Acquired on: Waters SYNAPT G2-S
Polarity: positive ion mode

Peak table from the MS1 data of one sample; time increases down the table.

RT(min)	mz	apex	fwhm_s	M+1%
13.61	942.706	2.6e2	5	-
13.61	407.337	6.1e2	19	-
13.61	642.520	4.5e2	5	-
13.61	739.625	3.9e2	6	-
13.61	871.586	3.7e2	4	-
13.61	943.693	3.6e2	3	-
13.61	333.335	3.4e2	3	-
13.61	451.364	3.2e2	12	-
13.61	647.566	3.2e2	6	-
13.61	592.500	3.1e2	7	-
13.61	183.194	2.6e2	12	-
13.61	325.213	2.5e2	3	-
13.62	837.554	4.6e2	2	-
13.62	124.088	3.7e2	15	-
13.62	679.565	3.2e2	13	-
13.62	333.279	3.1e2	8	-
13.62	515.675	3.1e2	4	-
13.62	664.452	3.1e2	7	-
13.62	961.775	2.4e2	4	-
13.62	656.506	2.3e2	2	-
13.62	767.669	5.6e2	6	-
13.62	301.285	5.4e2	16	-
13.62	912.743	5.1e2	9	-
13.62	963.802	5.0e2	11	-
13.62	118.042	4.4e2	6	-
13.62	914.577	4.0e2	4	-
13.62	413.269	3.9e2	10	-
13.62	441.322	3.5e2	6	-
13.62	910.724	3.2e2	6	-
13.62	506.390	2.8e2	3	-
13.62	672.527	2.6e2	9	-
13.62	407.329	2.2e2	4	-
13.63	933.552	5.3e2	7	-
13.63	411.306	5.2e2	4	-
13.63	513.373	4.9e2	6	-
13.63	281.248	4.5e2	5	-
13.63	602.591	4.1e2	7	-
13.63	629.477	3.9e2	13	-
13.63	627.499	3.7e2	4	-
13.63	571.466	3.3e2	11	-
13.63	633.502	3.0e2	4	-
13.63	469.388	2.9e2	6	-
13.63	421.353	2.9e2	7	-
13.63	527.436	2.9e2	12	-
13.63	577.573	2.8e2	8	-
13.63	948.800	2.4e2	7	-
13.63	993.741	2.1e2	5	-
13.64	424.364	2.4e2	7	-
13.64	630.507	2.2e2	5	-
13.64	810.535	2.0e2	6	-
13.64	937.578	3.8e2	12	-
13.64	337.273	3.6e2	5	-
13.64	936.742	3.5e2	5	-
13.64	944.707	3.2e2	10	-
13.64	603.579	3.2e2	5	-
13.64	836.646	2.9e2	10	-
13.64	89.061	2.8e2	5	-
13.64	863.564	2.5e2	10	-
13.64	768.653	2.4e2	6	-
13.67	311.256	5.6e2	30	-
13.67	816.564	5.0e2	5	-
13.67	947.796	4.7e2	10	-
13.67	912.731	4.5e2	5	-
13.67	964.796	4.3e2	25	-
13.67	904.756	4.2e2	5	-
13.67	151.097	3.7e2	14	-
13.67	319.285	3.4e2	8	-
13.67	864.572	3.2e2	10	-
13.67	978.777	3.0e2	7	-
13.67	277.216	2.4e2	4	-
13.68	134.069	4.4e2	10	-
13.68	652.543	4.3e2	8	-
13.68	887.730	3.9e2	13	-
13.70	491.373	4.4e2	10	-
13.70	669.546	2.4e2	10	-
13.70	615.319	5.5e2	10	-
13.70	835.639	3.7e2	8	-
13.70	934.555	3.5e2	6	-
13.70	923.701	2.7e2	6	-
13.70	537.487	2.6e2	5	-
13.70	820.603	2.4e2	9	-
13.70	960.750	2.1e2	6	-
13.72	1030.356	4.9e2	7	-
13.72	642.518	4.3e2	10	-
13.74	869.554	4.2e2	14	-
13.74	950.805	4.1e2	10	-
13.74	788.597	4.0e2	22	-
13.74	603.460	3.8e2	4	-
13.74	630.482	2.9e2	3	-
13.74	969.728	2.8e2	9	-
13.74	822.647	2.2e2	4	-
13.74	793.669	5.6e2	20	-
13.74	269.226	5.4e2	14	-
13.74	908.538	3.9e2	9	-
13.74	598.489	3.5e2	9	-
13.74	479.374	3.1e2	14	-
13.74	934.804	3.1e2	20	-
13.74	813.591	2.8e2	4	-
13.75	589.483	6.2e2	14	-
13.75	325.215	4.1e2	6	-
